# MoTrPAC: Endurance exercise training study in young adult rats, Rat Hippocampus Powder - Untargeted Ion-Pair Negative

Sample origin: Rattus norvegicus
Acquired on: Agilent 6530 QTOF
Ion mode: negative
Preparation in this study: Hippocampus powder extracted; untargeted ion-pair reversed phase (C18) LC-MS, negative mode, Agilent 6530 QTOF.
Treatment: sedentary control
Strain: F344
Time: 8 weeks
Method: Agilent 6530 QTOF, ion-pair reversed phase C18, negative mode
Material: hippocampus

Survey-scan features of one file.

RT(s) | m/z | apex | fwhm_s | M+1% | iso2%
404 | 1104.983 | 1.4e3 | 5 | 56 | -
404 | 994.982 | 1.4e3 | 6 | - | -
404 | 1130.959 | 1.4e3 | 6 | - | -
404 | 1037.933 | 1.3e3 | 16 | - | -
404 | 942.933 | 1.3e3 | 7 | - | -
404 | 1136.930 | 1.2e3 | 7 | - | -
404 | 768.959 | 1.1e3 | 6 | - | -
404 | 1196.995 | 1.1e3 | 4 | - | -
404 | 910.988 | 1.1e3 | 8 | - | -
404 | 398.941 | 1.1e3 | 5 | - | -
404 | 685.050 | 1.1e3 | 9 | - | -
405 | 819.028 | 4.6e3 | 8 | - | -
405 | 472.062 | 4.5e3 | 6 | - | -
405 | 918.992 | 4.1e3 | 6 | 22 | 15
405 | 746.979 | 3.8e3 | 8 | 16 | -
405 | 1016.965 | 3.8e3 | 7 | 38 | 17
405 | 78.960 | 3.5e3 | 7 | - | -
405 | 656.975 | 3.5e3 | 8 | - | -
405 | 1112.987 | 3.4e3 | 8 | 37 | -
405 | 752.994 | 3.1e3 | 8 | 25 | -
405 | 1075.038 | 3.0e3 | 6 | - | -
405 | 1194.995 | 2.3e3 | 6 | - | -
405 | 1013.022 | 2.3e3 | 8 | - | -
405 | 1188.979 | 2.2e3 | 6 | - | -
405 | 1069.019 | 1.7e3 | 5 | - | -
405 | 1000.999 | 1.7e3 | 6 | - | -
405 | 666.059 | 1.6e3 | 7 | - | -
405 | 650.960 | 1.5e3 | 7 | - | -
405 | 570.954 | 1.4e3 | 7 | - | -
405 | 1120.968 | 1.2e3 | 7 | - | -
405 | 813.011 | 1.1e3 | 7 | - | -
405 | 534.186 | 1.1e3 | 6 | - | -
405 | 742.966 | 1.1e3 | 5 | - | -
405 | 380.984 | 1.0e3 | 5 | - | -
406 | 925.006 | 4.5e3 | 8 | 28 | -
406 | 1118.998 | 2.9e3 | 6 | 31 | -
406 | 1038.946 | 2.7e3 | 9 | 27 | -
406 | 440.993 | 2.5e3 | 7 | - | -
406 | 940.974 | 2.0e3 | 7 | - | -
406 | 1134.972 | 1.7e3 | 7 | - | -
406 | 672.941 | 1.6e3 | 7 | - | -
406 | 268.983 | 1.1e3 | 8 | - | -
406 | 1066.953 | 1.0e3 | 10 | - | -
407 | 850.972 | 2.9e3 | 8 | - | -
407 | 484.961 | 2.5e3 | 8 | - | -
407 | 866.936 | 1.9e3 | 7 | - | -
407 | 350.978 | 1.8e3 | 4 | - | -
407 | 678.958 | 1.7e3 | 9 | - | -
407 | 386.985 | 1.7e3 | 8 | - | -
407 | 872.953 | 1.6e3 | 9 | - | -
407 | 1051.948 | 1.5e3 | 16 | - | -
407 | 300.048 | 1.5e3 | 11 | - | -
407 | 580.985 | 1.2e3 | 7 | - | -
407 | 964.913 | 1.1e3 | 8 | - | -
408 | 389.098 | 3.0e3 | 5 | - | -
408 | 477.015 | 1.6e3 | 10 | - | -
408 | 172.011 | 1.0e3 | 7 | - | -
409 | 688.054 | 4.2e3 | 3 | - | -
409 | 867.087 | 3.8e3 | 3 | - | -
409 | 1054.058 | 3.1e3 | 3 | - | -
409 | 882.046 | 2.4e3 | 3 | - | -
409 | 860.063 | 2.2e3 | 3 | - | -
409 | 341.004 | 2.0e3 | 8 | - | -
410 | 1158.203 | 4.6e3 | 3 | - | -
410 | 516.040 | 4.5e3 | 4 | - | -
410 | 927.114 | 4.5e3 | 5 | - | -
410 | 1174.169 | 4.3e3 | 3 | - | -
410 | 995.136 | 4.2e3 | 3 | 39 | -
410 | 1099.126 | 3.4e3 | 6 | - | -
410 | 1170.160 | 3.3e3 | 4 | - | -
410 | 841.093 | 3.2e3 | 9 | 50 | 65
410 | 921.098 | 2.9e3 | 3 | - | -
410 | 895.172 | 2.8e3 | 4 | - | -
410 | 770.063 | 2.6e3 | 4 | - | -
410 | 1078.154 | 2.5e3 | 8 | - | -
410 | 831.133 | 2.5e3 | 7 | - | -
410 | 1172.155 | 2.3e3 | 4 | - | -
410 | 863.071 | 1.8e3 | 5 | - | -
410 | 580.122 | 1.8e3 | 7 | - | -
410 | 679.104 | 1.7e3 | 8 | - | -
410 | 588.089 | 1.6e3 | 4 | - | -
410 | 691.061 | 1.4e3 | 17 | - | -
410 | 1133.213 | 1.3e3 | 7 | - | -
411 | 1130.203 | 3.7e3 | 5 | 45 | -
411 | 986.190 | 2.9e3 | 14 | - | -
411 | 670.078 | 2.9e3 | 16 | - | -
411 | 143.047 | 2.6e3 | 9 | - | -
411 | 1182.274 | 1.8e3 | 5 | 103 | -
411 | 1148.181 | 1.7e3 | 6 | - | -
411 | 693.058 | 1.6e3 | 14 | - | -
411 | 785.174 | 1.4e3 | 5 | - | -
411 | 1096.122 | 1.3e3 | 14 | - | -
411 | 534.010 | 1.3e3 | 6 | - | -
411 | 1056.228 | 1.1e3 | 6 | - | -
411 | 1163.230 | 9.9e2 | 7 | - | -
412 | 1114.238 | 4.1e3 | 8 | - | -
412 | 1066.228 | 1.4e3 | 6 | - | -
412 | 1103.244 | 1.4e3 | 4 | 122 | -
412 | 740.041 | 1.4e3 | 5 | - | -
413 | 920.244 | 2.6e3 | 7 | 69 | 33
